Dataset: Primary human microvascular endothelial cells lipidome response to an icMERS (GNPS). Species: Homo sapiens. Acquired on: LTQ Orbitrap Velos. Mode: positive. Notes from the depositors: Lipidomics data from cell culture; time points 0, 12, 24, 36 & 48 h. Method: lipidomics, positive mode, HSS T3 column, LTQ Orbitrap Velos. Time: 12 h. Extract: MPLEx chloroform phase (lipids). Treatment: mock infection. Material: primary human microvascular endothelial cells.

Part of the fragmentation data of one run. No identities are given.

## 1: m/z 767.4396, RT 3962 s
393.4117 (999), 750.3040 (440), 375.4131 (361), 340.0171 (174), 749.0365 (60), 711.6331 (33), 392.4396 (30), 374.7850 (21)

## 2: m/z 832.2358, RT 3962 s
355.0686 (999), 184.0726 (932), 221.0834 (516), 281.0500 (498), 299.0605 (339), 149.0442 (328), 341.0163 (286), 415.0350 (236), 285.0084 (221), 359.0269 (196), 225.0421 (186), 239.0940 (153), 400.9828 (141), 185.0761 (136), 266.9978 (130), 147.0650 (113), 344.9748 (79), 326.9645 (73), 207.0316 (65), 429.0864 (52), 418.9931 (43), 124.9993 (40)

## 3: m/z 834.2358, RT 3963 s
355.0684 (999), 221.0833 (678), 357.0659 (666), 281.0498 (535), 356.0689 (511), 149.0441 (494), 299.0603 (416), 184.0725 (374), 341.0161 (265), 283.0471 (238), 285.0082 (234), 225.0422 (220), 359.0271 (206), 239.0940 (203), 415.0348 (197), 282.0504 (194), 417.0333 (180), 147.0651 (172), 222.0839 (169), 301.0576 (166), 343.0136 (157), 223.0795 (152)

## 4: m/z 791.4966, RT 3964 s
436.4788 (999), 418.4848 (486), 775.5764 (262), 321.9943 (237), 607.6394 (235), 417.4902 (225), 774.8879 (134), 651.7067 (89), 774.1234 (78), 493.4165 (71), 323.0025 (54), 184.0341 (53), 659.6984 (49), 606.6308 (49), 434.8658 (41), 605.6219 (32), 651.0275 (32), 437.3625 (21)

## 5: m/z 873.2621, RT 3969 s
688.7578 (999), 854.9005 (624), 687.7663 (565), 855.8788 (441), 599.4427 (270), 184.0724 (266), 813.9057 (250), 813.1276 (196), 814.9295 (194), 829.5991 (156), 837.8012 (121), 837.0242 (106), 815.9200 (88), 799.8156 (79), 589.5558 (76), 785.0068 (73), 603.6373 (65), 775.0800 (62), 809.9901 (62), 785.9813 (61), 616.8745 (59), 577.4868 (57)

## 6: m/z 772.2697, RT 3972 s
221.0834 (999), 225.0420 (513), 149.0442 (404), 281.0500 (381), 239.0940 (309), 295.1018 (260), 299.0605 (255), 207.0316 (203), 147.0650 (136), 355.0688 (107), 369.1202 (107), 184.0726 (87), 167.0547 (49), 209.0108 (35), 313.1125 (26), 341.0156 (24), 285.0082 (22)

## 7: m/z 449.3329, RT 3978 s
291.1525 (999), 290.1466 (813), 141.0999 (525), 431.4201 (449), 309.1967 (439), 289.0464 (329), 85.1009 (317), 308.2932 (174), 149.0172 (72), 281.2663 (69), 111.1495 (66), 432.2674 (54), 307.3661 (52), 123.0710 (47), 323.3545 (37), 393.4166 (36), 337.3110 (35), 357.3148 (34), 151.1787 (30), 249.2205 (26), 413.3905 (26), 109.1238 (25)

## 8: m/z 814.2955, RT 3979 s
673.7307 (999), 475.3793 (284), 184.0573 (252), 474.4079 (212), 795.7440 (207), 629.5806 (157), 796.7482 (88), 392.3143 (46), 393.2921 (45), 503.4408 (41), 672.7847 (41), 476.4030 (36), 390.2338 (35), 501.4174 (35), 502.4213 (33), 421.3665 (32), 340.3619 (29), 339.2963 (29), 420.3419 (26), 391.3081 (26), 757.4177 (22)

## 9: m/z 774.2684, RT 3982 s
221.0833 (999), 225.0421 (548), 149.0441 (501), 184.0725 (401), 281.0497 (290), 239.0939 (283), 222.0838 (241), 223.0797 (225), 295.1017 (219), 207.0317 (191), 299.0606 (184), 147.0649 (165), 283.0470 (141), 227.0388 (136), 282.0500 (119), 226.0422 (114), 301.0577 (92), 297.0992 (90), 300.0612 (87), 241.0905 (86), 296.1026 (78), 151.0407 (76)

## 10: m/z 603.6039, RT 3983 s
109.1007 (999), 123.1163 (902), 95.0849 (817), 137.1321 (762), 97.1005 (546), 151.1476 (437), 111.1163 (417), 183.1372 (300), 165.1632 (294), 121.1008 (286), 135.1164 (247), 113.0591 (222), 179.1786 (198), 149.1318 (195), 165.1268 (195), 125.1319 (194), 155.1062 (191), 585.5967 (177), 163.1478 (169), 141.0905 (159), 107.0851 (158), 179.1427 (136)

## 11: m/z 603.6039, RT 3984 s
585.6883 (999), 435.4476 (111), 477.4774 (110), 567.6715 (105), 449.4521 (99), 463.5101 (98), 421.4453 (94), 407.4089 (89), 393.4144 (86), 491.4405 (82), 533.5606 (77), 379.3866 (75), 505.6020 (74), 351.3235 (73), 365.3506 (70), 547.6177 (65), 323.3162 (60), 337.3466 (53), 281.2246 (50), 501.5903 (49), 309.3080 (48), 265.2632 (43)

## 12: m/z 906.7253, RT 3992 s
184.0359 (999), 765.8983 (251), 855.8400 (111), 888.9099 (97), 871.6149 (95), 889.8852 (74), 723.8207 (60), 592.4703 (54), 888.0920 (45), 847.8105 (43), 846.9019 (42), 620.5818 (42), 853.7772 (37), 633.7178 (36), 607.5513 (31), 615.6326 (30), 577.4136 (30), 849.0377 (25), 632.5492 (21), 843.9052 (21), 624.6987 (20)

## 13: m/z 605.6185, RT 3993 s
605.6153 (999), 109.1006 (326), 149.1318 (201), 123.1163 (198), 95.0849 (191), 97.1005 (177), 111.1162 (163), 587.6087 (139), 137.1319 (121), 191.1786 (102), 125.0956 (94), 121.1005 (88), 265.2518 (84), 125.1319 (82), 135.1163 (71), 165.1633 (62), 107.0850 (51), 267.2668 (50), 163.1476 (50), 569.5990 (49), 167.1427 (42), 127.1113 (34)

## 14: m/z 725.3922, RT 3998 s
351.2992 (999), 708.4282 (672), 707.6782 (587), 706.8021 (287), 333.3221 (279), 364.2695 (265), 339.9863 (232), 365.2332 (230), 594.6472 (185), 669.6412 (160), 668.6659 (99), 667.7422 (88), 361.3023 (56), 362.2838 (55), 352.0185 (52), 689.7476 (51), 608.7979 (39), 613.5647 (38), 681.7844 (38), 697.6319 (37), 690.6591 (35), 665.8447 (32)

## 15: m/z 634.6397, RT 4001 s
265.2708 (999), 264.2675 (750), 266.2735 (326), 283.2813 (229), 282.2780 (176), 616.6324 (118), 253.2711 (116), 252.2676 (83), 284.2838 (76), 268.2986 (47), 368.3871 (36), 369.3911 (35), 254.2745 (34), 370.3929 (24), 606.6539 (22), 592.6364 (21)

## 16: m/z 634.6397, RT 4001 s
616.6460 (999), 265.3028 (326), 264.3144 (233), 266.2799 (136), 604.7111 (119), 617.4167 (36), 283.2902 (32), 282.3346 (23)

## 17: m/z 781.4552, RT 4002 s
407.4058 (999), 389.4203 (480), 764.3044 (204), 340.0154 (184), 408.3410 (153), 390.4172 (76), 765.3851 (35)

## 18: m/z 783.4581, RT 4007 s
407.4703 (999), 409.4455 (765), 408.4619 (571), 766.5370 (460), 389.4487 (412), 391.4506 (327), 765.7639 (282), 340.0057 (207), 341.9891 (124), 341.0334 (102), 764.6064 (70), 406.7548 (57), 277.3324 (32), 481.5058 (27), 319.3676 (22)

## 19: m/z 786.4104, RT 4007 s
184.0727 (999), 786.4120 (169), 313.2729 (102), 395.3502 (100), 124.9995 (28), 339.2870 (24)

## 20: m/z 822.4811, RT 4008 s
605.7094 (999), 549.5363 (892), 495.4481 (880), 184.0737 (662), 577.5735 (535), 467.4383 (422), 521.5615 (353), 523.5162 (305), 805.8630 (180), 804.9119 (159), 633.6766 (119), 804.1631 (104), 764.7815 (91), 551.4915 (84), 550.3427 (83), 787.9272 (77), 779.7358 (73), 787.0416 (59), 503.7284 (56), 762.7629 (54), 535.5627 (54), 763.8506 (51)

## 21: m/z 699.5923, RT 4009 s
429.2807 (999), 681.5798 (523), 357.2621 (483), 375.2675 (159), 269.2752 (59), 447.3094 (24), 385.2814 (22)

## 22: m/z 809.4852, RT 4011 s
184.0726 (999), 363.1711 (118), 185.0772 (86), 375.1697 (51), 403.2057 (50), 123.0809 (38), 616.6217 (27), 202.9887 (27), 187.9361 (27), 641.4783 (26), 324.3483 (24), 752.0745 (24), 371.3985 (24), 327.3764 (23), 387.2509 (23), 333.3137 (22), 126.1553 (21), 115.9380 (20)

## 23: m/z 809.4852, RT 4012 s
791.8357 (999), 668.7968 (902), 753.6596 (891), 667.7897 (781), 184.0524 (587), 790.8610 (519), 475.2817 (343), 792.6797 (338), 419.3761 (322), 535.4864 (246), 774.8400 (239), 633.6074 (223), 634.7594 (209), 752.7374 (191), 536.5221 (183), 655.6191 (168), 363.0899 (165), 515.3639 (150), 765.3467 (150), 507.4861 (142), 749.6871 (139), 697.7448 (133)

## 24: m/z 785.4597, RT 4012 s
408.4743 (999), 768.6107 (835), 767.9271 (829), 391.4763 (583), 407.4671 (397), 389.6562 (256), 342.0184 (227), 767.0887 (222), 184.1800 (199), 343.1000 (197), 392.3925 (159), 725.9081 (87), 683.8220 (78), 307.3141 (75), 726.9771 (75), 340.1497 (64), 749.8583 (54), 727.8950 (50), 741.8203 (47), 709.9985 (47), 697.8713 (39), 605.0156 (39)

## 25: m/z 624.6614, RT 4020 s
356.3911 (999), 300.3232 (523), 606.6820 (268), 324.3647 (245), 267.2576 (204), 268.2749 (195), 323.3437 (172), 605.6824 (135), 357.4405 (101), 607.6371 (93), 301.3250 (49), 589.6389 (47), 338.4029 (37), 325.3708 (33)

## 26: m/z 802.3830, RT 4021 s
184.0652 (999), 661.7448 (865), 783.8250 (436), 784.8618 (256), 489.4725 (89), 661.0719 (84), 741.7744 (72), 647.7453 (72), 617.7191 (72), 742.9504 (58), 488.5169 (44), 629.5692 (41), 517.5255 (40), 500.4137 (37), 518.5435 (31), 765.8359 (31), 785.7911 (30), 579.6828 (28), 184.9931 (27), 743.8627 (27), 758.0601 (25), 501.4844 (24)

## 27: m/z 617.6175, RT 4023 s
599.6607 (999), 365.3846 (121), 393.4162 (118), 351.4235 (117), 323.3539 (112), 281.2568 (104), 309.3454 (102), 491.5302 (96), 435.4303 (93), 337.3311 (93), 407.4382 (92), 561.6582 (92), 421.4181 (92), 379.4173 (90), 581.6586 (88), 477.5527 (88), 267.2694 (87), 449.4124 (87), 533.6088 (82), 295.2672 (79), 253.2327 (78), 239.2239 (74)

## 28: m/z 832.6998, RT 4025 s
184.0568 (999), 185.0487 (233), 691.7513 (176), 524.6366 (94), 815.0240 (73), 186.0664 (65), 355.0662 (29), 814.3756 (22)

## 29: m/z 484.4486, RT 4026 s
427.4510 (999), 428.4473 (890)

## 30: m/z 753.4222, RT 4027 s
379.4053 (999), 735.7845 (461), 736.5884 (377), 361.4107 (374), 696.6526 (280), 340.0648 (208), 697.6613 (200), 734.8197 (173), 392.3188 (100), 393.2845 (82), 364.2429 (80), 390.3949 (44), 365.4019 (41), 695.7271 (35), 360.7978 (35), 362.3052 (33), 717.7977 (32), 679.5683 (31), 707.7597 (26), 291.2853 (26), 723.5000 (23), 524.5103 (23)

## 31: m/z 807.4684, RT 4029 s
184.0726 (999), 185.0762 (231), 186.0768 (103), 371.0457 (36), 340.0038 (30)

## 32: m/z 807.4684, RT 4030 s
790.4252 (999), 184.0428 (591), 185.0539 (169), 788.9954 (142), 340.0248 (137), 751.7645 (107), 433.4757 (106), 622.4456 (90), 371.0498 (79), 636.4182 (68), 580.1961 (63), 650.2144 (63), 186.1466 (63), 706.3548 (62), 664.4185 (61), 594.1974 (61), 692.3978 (55), 608.3143 (52), 538.2313 (49), 678.4188 (48), 552.3168 (48), 372.9843 (40)

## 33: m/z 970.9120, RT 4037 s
952.9582 (999), 467.5154 (528), 575.6383 (391), 911.1226 (358), 547.4888 (350), 912.9335 (315), 953.9683 (218), 493.4940 (205), 687.4120 (201), 852.8211 (158), 934.8221 (157), 439.3630 (149), 509.4092 (145), 383.2275 (137), 481.4664 (132), 935.8999 (129), 491.4012 (120), 909.0529 (112), 613.7497 (109), 355.2081 (106), 897.0030 (101), 508.5658 (100)

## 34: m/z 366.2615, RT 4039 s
348.3069 (999), 309.2162 (549), 349.3939 (514), 296.2324 (430), 331.2975 (412), 322.3612 (217), 255.1504 (212), 241.2264 (203), 340.2619 (162), 267.2517 (152), 321.3474 (144), 106.0269 (129), 306.2133 (126), 306.9809 (124), 177.1790 (117), 215.0812 (117), 282.3481 (111), 198.1530 (92), 310.1416 (91), 330.2396 (90), 247.2760 (90), 250.2460 (86)

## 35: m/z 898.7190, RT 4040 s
184.0516 (999), 880.9460 (472), 713.7859 (309), 879.9968 (176), 835.6387 (107), 881.8674 (102), 818.5764 (95), 840.9169 (91), 634.5814 (71), 616.5477 (68), 838.9744 (65), 839.7539 (57), 614.6979 (51), 504.4253 (43), 863.9912 (43), 715.6674 (42), 785.8593 (41), 526.5886 (35), 625.7023 (34), 866.9847 (32), 862.8885 (27), 852.8249 (27)

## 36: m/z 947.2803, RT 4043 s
184.0727 (999), 599.5012 (112), 613.4786 (70), 337.2712 (52), 277.2144 (51), 95.0850 (50), 628.8351 (44), 461.9782 (43), 185.0745 (41), 736.9152 (40), 381.1490 (40), 457.3870 (39), 831.2850 (38), 513.4344 (38), 493.9634 (37), 162.8514 (35), 285.2379 (35)

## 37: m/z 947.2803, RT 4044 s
613.5206 (999), 929.1359 (756), 599.5568 (672), 649.5322 (660), 929.9920 (623), 875.8351 (526), 893.8925 (435), 614.5427 (430), 894.9185 (336), 911.8624 (322), 876.8096 (270), 887.7634 (243), 911.0037 (226), 829.6625 (210), 769.6185 (208), 888.8799 (204), 650.5504 (195), 884.0616 (185), 600.5823 (180), 549.3040 (167), 886.8100 (146), 930.8253 (146)

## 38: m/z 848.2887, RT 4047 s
184.0726 (999), 221.0835 (660), 225.0421 (381), 149.0442 (323), 281.0501 (204), 239.0941 (193), 222.0843 (142), 223.0799 (138), 299.0602 (137), 185.0762 (130), 207.0315 (128), 295.1022 (117), 147.0650 (110), 227.0384 (88), 226.0423 (86), 283.0472 (85), 282.0503 (68), 300.0602 (56), 240.0942 (46), 355.0679 (45), 301.0581 (45), 167.0551 (40)

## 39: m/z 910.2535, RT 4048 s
184.0726 (999), 185.0764 (121), 221.0836 (116), 357.0660 (115), 343.0138 (97), 355.0690 (93), 149.0441 (91), 341.0164 (76), 356.0694 (63), 342.0153 (63), 361.0238 (58), 283.0467 (57), 223.0800 (56), 225.0420 (54), 359.0286 (51), 281.0505 (49), 222.0843 (46), 124.9990 (42), 299.0615 (40), 301.0579 (38), 431.0856 (38), 186.0765 (37)

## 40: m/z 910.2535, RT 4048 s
431.0748 (999), 357.0643 (431), 430.1081 (427), 433.1006 (424), 432.0911 (399), 893.2690 (343), 429.0884 (323), 891.9344 (259), 355.0811 (241), 356.0330 (217), 358.0380 (179), 343.0417 (164), 340.9731 (119), 341.9976 (108), 359.1432 (90), 283.0366 (81), 281.1391 (71), 851.7412 (70), 874.9072 (69), 768.7366 (65), 344.1026 (64), 345.1723 (57)

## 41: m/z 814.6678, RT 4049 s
502.4354 (999), 392.2992 (561), 796.7749 (401), 476.4165 (357), 629.6113 (268), 364.2957 (255), 423.3882 (228), 420.3365 (150), 184.0670 (136), 451.4453 (135), 474.3943 (104), 495.5717 (100), 673.7050 (93), 313.2599 (80), 448.4774 (59), 795.8593 (56), 395.4194 (52), 523.5269 (51), 339.2924 (49), 397.3494 (32), 797.7422 (31), 294.3649 (25)

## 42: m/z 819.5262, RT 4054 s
463.4712 (999), 445.4915 (545), 322.0078 (166), 802.5843 (156), 801.9407 (96), 634.7025 (70), 800.9960 (57), 184.0810 (42), 678.7210 (30)

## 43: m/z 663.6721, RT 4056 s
607.4244 (999), 645.7115 (285), 551.3655 (147), 646.8439 (57), 627.6892 (23)

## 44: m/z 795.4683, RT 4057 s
421.3904 (999), 403.4264 (429), 778.2115 (363), 340.0045 (157), 776.9594 (47), 654.6953 (46), 739.6708 (44), 184.0752 (39), 422.0088 (26), 393.3401 (26), 653.6632 (23)

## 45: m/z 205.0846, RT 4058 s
205.0843 (999), 149.1306 (864), 135.1162 (832)

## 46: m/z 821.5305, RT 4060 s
463.5062 (999), 465.5087 (979), 464.5131 (685), 447.5121 (530), 804.0120 (523), 804.6575 (389), 322.0574 (197), 802.9150 (185), 324.0803 (149), 323.0730 (92), 636.8094 (65), 761.8969 (58), 688.8225 (54), 765.8026 (46), 184.1664 (46), 785.9836 (45), 812.6000 (44), 680.9340 (35), 466.4515 (35), 363.4102 (33), 691.7769 (31), 762.8477 (30)

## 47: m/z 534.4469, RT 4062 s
308.3305 (999), 266.2834 (844), 123.1159 (802), 97.1005 (778), 516.5558 (762), 109.1004 (742), 95.0847 (733), 504.5514 (719), 111.1167 (591), 296.3289 (455), 284.2910 (328), 125.1320 (310), 137.1317 (298)

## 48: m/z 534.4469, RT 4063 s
516.5897 (999), 308.3509 (488), 517.5573 (388), 504.6829 (224), 266.2617 (222), 515.9258 (173), 350.3228 (148), 476.5642 (142), 296.3315 (128), 478.4906 (86), 499.3453 (85), 498.5291 (81), 366.4213 (72), 122.9674 (69), 294.2589 (59), 165.1479 (56), 461.5548 (56), 464.4739 (55)

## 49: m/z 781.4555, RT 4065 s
407.3578 (999), 389.3895 (425), 764.5087 (282), 339.9859 (187), 763.7760 (184), 725.5712 (82), 762.9222 (74), 746.6266 (36), 392.3341 (32), 406.2670 (29), 762.1323 (22), 724.7354 (22)

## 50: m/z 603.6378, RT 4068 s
603.6398 (999), 585.6037 (604), 265.2435 (156), 567.6077 (49), 529.5579 (48), 545.5707 (47), 321.3175 (47), 519.5690 (44), 561.6194 (39), 165.1989 (38), 247.2965 (37), 547.5595 (32), 151.1829 (29), 393.2754 (28), 449.5287 (27), 421.3464 (22), 463.5150 (22), 477.5293 (21), 586.6325 (20), 179.2275 (20), 491.3718 (20), 207.2065 (20)

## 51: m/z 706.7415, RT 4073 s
184.0725 (999), 706.7339 (121), 109.1006 (28), 97.1005 (26), 688.7104 (22), 123.1165 (20)

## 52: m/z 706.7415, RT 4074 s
688.7255 (999), 689.6909 (684), 183.9823 (299), 648.7446 (135), 671.6480 (85), 670.7922 (77), 661.7432 (53), 594.5075 (50), 643.7790 (48), 366.4026 (47), 646.7301 (43), 660.7748 (39), 363.3236 (38), 650.6804 (37), 580.4054 (36), 632.8495 (34), 614.6316 (33), 665.7444 (28), 367.4287 (28), 651.6100 (26), 262.2692 (22), 398.3884 (22)

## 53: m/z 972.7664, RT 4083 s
467.4043 (999), 439.4094 (384), 483.4305 (249), 609.6328 (220), 814.8256 (191), 383.2551 (190), 796.7131 (155), 355.3301 (147), 437.3885 (144), 353.2169 (134), 830.6674 (132), 938.8988 (127), 637.6421 (113), 770.6616 (110), 465.4138 (108), 399.2524 (98), 671.5640 (71), 495.4710 (69), 381.2483 (67), 438.4160 (64), 955.0139 (51), 415.2072 (50)

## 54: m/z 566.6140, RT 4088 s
549.6464 (999), 548.8673 (335), 282.3532 (268), 298.3240 (91), 326.3658 (89), 267.3010 (80), 548.1399 (57), 153.1592 (33), 272.3112 (28), 536.6197 (25), 524.5566 (22)

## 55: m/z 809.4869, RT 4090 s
435.4318 (999), 417.4385 (514), 792.2936 (232), 340.0139 (164), 791.0045 (32), 753.7574 (32), 434.0049 (21)

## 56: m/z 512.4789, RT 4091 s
300.3723 (999)

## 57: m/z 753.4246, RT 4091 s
641.5026 (999), 697.5627 (487), 585.4404 (104), 696.5528 (52), 340.0035 (49), 109.1006 (38), 95.0848 (31), 123.1162 (28), 640.4872 (22)

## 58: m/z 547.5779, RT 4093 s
529.5736 (999), 530.5746 (560), 265.2380 (160), 435.4979 (105), 393.4376 (91), 407.4272 (90), 421.4744 (85), 165.1595 (78), 351.3571 (68), 379.4316 (67), 137.1416 (66), 125.1541 (64), 477.5096 (64), 361.3170 (54), 449.5266 (52), 207.2152 (51), 295.2131 (49), 153.1797 (49), 306.3065 (41), 281.2453 (39), 267.2918 (39), 277.2738 (38)

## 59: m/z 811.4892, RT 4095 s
435.4796 (999), 437.4698 (986), 436.4967 (548), 417.4860 (520), 794.5819 (352), 793.7314 (230), 342.0662 (178), 340.0275 (160), 341.1298 (159), 680.9692 (47), 184.2108 (45), 792.3705 (37), 322.3168 (31), 320.8419 (25), 416.3944 (23), 308.3458 (22), 751.8190 (21), 438.4362 (21), 628.5401 (21)

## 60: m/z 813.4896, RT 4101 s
795.8629 (999), 184.0760 (772), 436.5172 (610), 796.6946 (532), 419.5020 (409), 794.9182 (409), 435.4825 (272), 417.4658 (201), 438.5015 (145), 420.5130 (138), 628.6775 (131), 342.0731 (119), 421.5134 (69), 343.0417 (67), 725.8248 (61), 339.8582 (51), 753.9941 (51), 751.8605 (50), 672.8246 (50), 291.2432 (48), 777.9322 (46), 726.9601 (45)

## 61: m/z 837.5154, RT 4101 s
184.0726 (999), 725.5605 (952), 781.6253 (450), 185.0759 (152), 819.7550 (147), 669.5086 (100), 707.5490 (96), 654.6095 (81), 518.0078 (50), 261.7125 (46), 757.1214 (45), 523.5336 (44), 264.2010 (42), 474.9491 (40), 708.5152 (38), 114.1381 (36)

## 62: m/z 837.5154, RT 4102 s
781.6797 (999), 819.8673 (439), 652.6487 (239), 725.6242 (105), 818.8137 (97), 820.6707 (88), 524.6693 (72), 778.7971 (69), 779.8663 (51), 184.0735 (38), 696.8330 (37), 651.5281 (29), 763.7957 (25), 780.7769 (25), 708.2369 (21), 463.4962 (21)

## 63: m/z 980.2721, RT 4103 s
281.0500 (999), 341.0163 (966), 221.0834 (956), 355.0688 (904), 149.0443 (720), 299.0607 (711), 359.0271 (637), 225.0422 (515), 415.0351 (434), 239.0941 (267), 429.0862 (260), 285.0086 (257), 147.0650 (212), 207.0315 (209), 400.9826 (186), 266.9983 (169), 344.9751 (143), 326.9648 (137), 167.0546 (85), 475.0029 (72), 418.9923 (69), 295.1026 (52)
